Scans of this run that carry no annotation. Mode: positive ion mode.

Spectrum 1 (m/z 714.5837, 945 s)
{"x": [85.0655,105.0759,121.1052,158.0832,159.1189,163.1470,177.1523,198.1106,203.1783,211.1478,215.1811,217.1920,224.1289,229.1642,243.1717,266.1762,278.1717,280.1890,295.2370,320.2213,321.2285,321.2564,339.2704,340.2767,414.2327,414.2980,415.3050,416.3102,419.2425,599.4859],
 "h": [66,56,94,88,77,66,56,56,89,114,139,69,61,75,71,62,131,56,79,69,61,107,636,138,62,999,122,84,74,104]}

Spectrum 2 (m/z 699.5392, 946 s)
{"x": [125.0193,217.1981,321.2411,322.2472,323.2513,401.1876,401.2658,402.2713,403.2721,597.4860,598.4903,621.4901,641.5222,697.5132],
 "h": [41,20,503,114,24,32,999,278,36,50,23,27,24,42]}

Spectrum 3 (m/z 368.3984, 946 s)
{"x": [130.1626,237.1116,312.3259,313.3332,323.0956],
 "h": [604,379,999,564,247]}

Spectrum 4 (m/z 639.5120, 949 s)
{"x": [95.0868,237.2276,321.2423,323.2537,365.2652,381.2760,637.4990],
 "h": [333,612,877,367,999,421,418]}

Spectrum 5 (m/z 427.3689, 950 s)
{"x": [109.1055,137.0961,149.0940,163.1120,164.0838,165.0923,166.0944,175.1100,177.0911,179.1063,187.1136,188.1150,189.0646,191.1070,201.1256,203.1059,205.1229,235.1362],
 "h": [74,129,91,198,61,999,67,195,118,71,69,61,49,171,60,42,299,42]}

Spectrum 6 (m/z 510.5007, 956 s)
{"x": [123.0426,139.0781,196.2064,197.2072,208.2059,209.2112,224.2388,226.2083,227.2227,236.2374,237.2460,252.2814,254.2462,256.2599,264.2678,265.2742,474.4790],
 "h": [35,38,169,40,999,147,162,72,49,636,100,47,60,53,187,48,40]}

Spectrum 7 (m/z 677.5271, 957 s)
{"x": [107.0485,123.0443,135.1178,187.1534,301.2481,401.2661,402.2719,435.2473,435.2844,439.2120,495.2523,551.3274,590.4783,659.4962,675.4666,675.5208],
 "h": [227,221,224,243,215,999,314,255,937,436,280,324,663,252,215,221]}

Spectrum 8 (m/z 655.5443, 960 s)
{"x": [95.0833,97.1022,106.0487,109.1015,111.1189,116.0346,123.1145,135.1172,137.1376,145.0621,149.1357,163.0725,177.1622,187.0718,207.2112,233.2264,234.2325,251.2368,252.2395,254.2481,280.2632,281.2681,282.2439,298.2738,308.2587,309.2619,312.2572,326.2709,327.2718,330.2719,395.2908,396.3014,413.2993,414.3043,637.5081,638.5273],
 "h": [87,87,225,82,80,66,92,94,105,877,67,225,45,59,47,334,108,673,201,53,924,252,87,132,999,275,73,448,73,94,458,67,416,81,53,49]}

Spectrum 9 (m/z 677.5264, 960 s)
{"x": [110.0207,128.0304,145.1022,195.1390,319.2277,348.2482,349.2602,373.2715,377.2857,378.2737,417.2726,435.2229,435.2858,436.2870,437.2927,511.2665,544.4745,545.4929,549.4984,551.3281,571.4681,572.4531,572.4863,573.4858,590.4767,591.4878,592.4849,615.5241,659.4932,660.4951],
 "h": [117,206,63,70,80,168,63,75,89,85,168,108,999,216,64,74,63,62,76,68,65,96,99,65,758,322,130,63,278,214]}

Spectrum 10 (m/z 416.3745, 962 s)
{"x": [95.0829,107.0511,119.0883,122.0728,123.0826,135.0809,137.0654,150.0694,151.0766,152.0805,153.0812,163.1091,164.0849,165.0867,177.0737,177.0945,178.1027,191.1078,192.1136,239.1786],
 "h": [22,26,81,27,20,38,26,130,999,168,23,25,20,31,25,32,25,207,48,20]}

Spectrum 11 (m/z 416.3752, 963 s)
{"x": [122.0755,123.0822,135.0826,150.0687,151.0763,152.0816,163.0763,164.0858,176.0830,177.0927,191.1078,192.1097,205.1234],
 "h": [29,26,34,212,999,144,24,31,24,66,236,45,23]}

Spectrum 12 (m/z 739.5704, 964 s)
{"x": [131.1125,137.0475,146.0675,184.0761,237.0967,359.2540,461.2822,462.2909,463.2967,637.5142,736.5261,737.5735],
 "h": [111,107,120,277,130,136,999,509,107,199,136,143]}

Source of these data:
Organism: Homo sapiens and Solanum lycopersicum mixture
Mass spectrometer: maXis
Sample: extract: 70/30 methanol/water, SPE Oasis HLB; material: mixture of human serum (NIST SRM 1950), human fecal extracts and tomato seedling extract; serum percent: 50
Project: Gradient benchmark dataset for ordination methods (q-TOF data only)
